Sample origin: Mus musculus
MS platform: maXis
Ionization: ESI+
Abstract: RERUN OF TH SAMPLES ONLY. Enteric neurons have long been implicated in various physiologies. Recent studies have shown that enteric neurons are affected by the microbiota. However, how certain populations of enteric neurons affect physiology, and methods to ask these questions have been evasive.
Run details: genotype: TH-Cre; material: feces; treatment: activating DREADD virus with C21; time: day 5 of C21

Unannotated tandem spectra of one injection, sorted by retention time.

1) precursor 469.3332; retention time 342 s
466.258[5%] | 463.240[16%] | 447.234[8%] | 446.241[7%] | 445.229[100%] | 437.239[5%] | 436.713[4%] | 436.258[4%] | 435.250[20%] | 434.237[8%] | 433.232[34%] | 429.231[6%] | 428.222[12%] | 427.217[29%] | 413.263[15%] | 412.261[7%] | 411.248[17%] | 301.177[5%] | 275.164[6%] | 233.147[6%] | 231.174[4%] | 231.139[5%] | 205.157[7%] | 203.176[7%] | 189.161[8%] | 175.148[5%] | 173.129[5%] | 163.151[4%] | 159.116[10%] | 145.100[8%] | 133.101[4%] | 123.119[6%] | 121.102[8%] | 107.087[6%] | 67.056[7%]

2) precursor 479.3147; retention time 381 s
479.312[100%] | 351.167[4%]

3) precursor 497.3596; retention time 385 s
497.359[100%] | 495.344[6%] | 495.304[12%] | 267.124[5%] | 263.206[5%] | 193.157[6%] | 163.000[5%] | 136.919[5%]

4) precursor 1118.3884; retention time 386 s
647.027[2%] | 646.017[2%] | 645.016[15%] | 644.012[100%] | 515.378[2%] | 499.355[2%] | 498.364[11%] | 497.361[37%] | 226.951[2%]

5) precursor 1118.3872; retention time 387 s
646.011[3%] | 645.013[17%] | 644.011[100%] | 498.362[14%] | 497.363[43%]

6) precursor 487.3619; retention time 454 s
487.361[100%] | 376.178[7%] | 375.174[30%] | 320.109[5%] | 319.109[10%] | 263.047[8%]

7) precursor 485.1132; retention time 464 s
485.112[100%] | 375.172[11%] | 194.936[5%] | 128.955[4%]

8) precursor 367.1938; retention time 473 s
367.193[100%] | 317.192[6%] | 277.111[7%] | 249.081[8%] | 231.078[6%] | 177.092[6%] | 151.042[6%] | 139.072[7%] | 105.001[6%]

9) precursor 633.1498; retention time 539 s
633.150[100%] | 357.067[2%] | 356.070[1%] | 355.068[2%] | 287.021[1%] | 282.057[1%] | 242.844[1%] | 228.042[1%] | 226.874[1%] | 223.068[2%] | 184.890[1%]

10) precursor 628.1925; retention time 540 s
625.381[6%] | 625.034[16%] | 489.405[6%] | 430.091[9%] | 429.081[6%] | 371.102[15%] | 361.032[8%] | 360.020[9%] | 359.026[18%] | 357.070[11%] | 356.073[20%] | 355.070[100%] | 341.020[11%] | 300.062[7%] | 299.063[53%] | 297.080[11%] | 287.010[6%] | 285.009[34%] | 284.826[8%] | 281.051[14%] | 266.997[18%] | 242.846[10%] | 226.065[7%] | 225.054[9%] | 224.062[13%] | 223.064[28%] | 167.059[10%]

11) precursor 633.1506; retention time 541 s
633.150[100%] | 357.065[1%] | 355.068[2%] | 223.060[1%]

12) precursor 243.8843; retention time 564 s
228.892[14%] | 165.115[12%] | 161.080[5%] | 148.087[17%] | 133.976[6%] | 126.967[5%] | 124.088[100%] | 116.970[5%] | 115.964[10%] | 114.953[6%] | 107.063[6%] | 83.060[7%]

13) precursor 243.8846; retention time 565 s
228.896[12%] | 210.885[13%] | 192.878[5%] | 148.088[14%] | 133.977[8%] | 124.087[100%] | 116.972[5%] | 107.062[7%]

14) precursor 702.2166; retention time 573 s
429.088[25%] | 371.104[27%] | 360.032[24%] | 359.025[23%] | 357.061[30%] | 356.069[36%] | 355.071[100%] | 342.774[19%] | 299.060[42%] | 285.010[28%] | 284.817[20%] | 281.052[31%] | 225.037[17%] | 223.063[44%] | 196.863[17%] | 184.890[20%] | 82.945[17%] | 80.950[21%]

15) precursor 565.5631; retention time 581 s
565.569[10%] | 563.522[5%] | 563.277[6%] | 328.344[12%] | 327.336[21%] | 312.329[7%] | 311.313[29%] | 310.312[100%] | 309.330[16%] | 300.312[5%] | 299.307[25%] | 284.814[6%] | 283.282[26%] | 282.281[94%] | 281.294[18%] | 184.888[14%] | 179.106[6%]

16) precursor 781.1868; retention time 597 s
781.187[100%] | 538.322[1%] | 448.118[1%] | 432.081[2%] | 431.090[1%] | 373.102[2%] | 372.101[2%] | 371.102[3%] | 361.024[2%] | 359.031[3%] | 358.069[1%] | 357.071[5%] | 356.069[5%] | 355.070[4%] | 343.014[1%] | 301.061[2%] | 300.060[1%] | 299.062[2%] | 287.008[1%] | 284.814[2%] | 281.048[1%] | 268.004[1%] | 224.067[1%] | 223.064[3%] | 149.045[1%]

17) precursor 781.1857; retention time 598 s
781.188[100%] | 765.470[1%] | 446.127[1%] | 445.129[1%] | 431.085[1%] | 374.102[1%] | 373.095[2%] | 371.102[2%] | 360.028[2%] | 359.027[1%] | 358.066[1%] | 357.071[4%] | 356.074[3%] | 355.069[2%] | 343.021[1%] | 342.774[1%] | 342.021[1%] | 302.069[1%] | 301.062[1%] | 300.066[2%] | 299.062[1%] | 287.008[1%] | 285.013[1%] | 284.815[1%] | 281.053[1%] | 224.064[1%] | 223.062[3%] | 184.888[1%] | 73.048[1%]

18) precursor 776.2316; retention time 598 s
431.082[8%] | 430.094[13%] | 429.091[24%] | 373.092[13%] | 372.106[13%] | 371.100[24%] | 361.029[6%] | 360.028[12%] | 359.030[42%] | 357.069[17%] | 356.075[28%] | 355.070[100%] | 343.008[6%] | 342.769[6%] | 341.014[14%] | 301.060[8%] | 300.063[13%] | 299.063[44%] | 297.084[8%] | 287.004[4%] | 285.009[18%] | 284.808[6%] | 283.052[7%] | 281.051[19%] | 266.999[9%] | 239.092[6%] | 226.046[5%] | 225.061[7%] | 224.071[5%] | 223.063[32%] | 207.034[5%] | 184.889[5%] | 167.056[6%] | 91.058[5%]

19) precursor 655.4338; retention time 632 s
655.433[100%] | 479.311[2%] | 478.305[2%] | 462.301[6%] | 461.302[23%] | 460.296[83%] | 447.290[2%] | 446.276[6%] | 445.277[23%] | 443.300[2%] | 417.240[2%] | 337.163[2%] | 267.120[2%] | 255.134[2%] | 123.041[3%] | 117.959[3%] | 115.965[2%]

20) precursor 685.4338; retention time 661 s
685.435[100%] | 627.557[5%] | 315.185[5%] | 209.079[10%] | 123.041[7%]

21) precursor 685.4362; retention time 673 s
685.436[100%]

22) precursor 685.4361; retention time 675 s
685.436[100%]
